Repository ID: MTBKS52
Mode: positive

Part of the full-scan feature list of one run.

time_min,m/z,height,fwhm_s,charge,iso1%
19.19,479.741,5.1e0,2,-,-
19.19,315.799,3.0e0,2,-,-
19.21,128.958,2.2e1,3,-,-
19.22,195.913,7.1e0,5,-,-
19.23,143.957,3.6e1,4,-,-
19.23,151.953,7.1e0,4,-,-
19.25,130.008,5.1e0,10,-,-
19.26,310.855,8.1e0,5,-,-
19.26,101.966,5.1e0,4,-,-
19.26,162.966,4.1e0,3,-,-
19.27,236.947,8.8e0,5,-,-
19.28,145.936,3.7e1,4,-,-
19.30,128.953,3.2e1,6,-,-
19.32,143.962,4.6e1,5,-,-
19.32,147.050,8.1e0,6,-,-
19.33,176.998,3.0e0,7,-,-
19.34,135.948,5.7e1,24,-,-
19.34,141.006,1.5e1,5,-,-
19.35,355.836,3.0e0,6,-,-
19.35,190.966,2.0e0,5,-,-
19.36,130.965,4.0e1,7,-,-
19.36,111.032,2.3e1,5,-,-
19.36,100.937,1.1e1,6,-,-
19.36,130.970,6.3e1,7,-,-
19.36,102.092,5.1e0,5,-,-
19.37,113.968,2.9e1,7,-,-
19.37,111.976,4.1e0,6,-,-
19.39,117.934,2.0e1,4,-,-
19.39,193.925,1.6e1,5,-,-
19.39,105.964,3.0e0,5,-,-
19.40,111.029,2.0e1,5,-,-
19.40,105.954,4.1e0,5,-,-
19.41,153.947,8.1e0,4,-,-
19.41,126.941,5.1e0,4,-,-
19.41,143.965,4.7e1,4,-,-
19.43,505.760,3.0e0,3,-,-
19.45,128.950,2.1e1,4,-,-
19.47,106.996,7.1e0,2,-,-
19.47,115.963,3.0e0,3,-,-
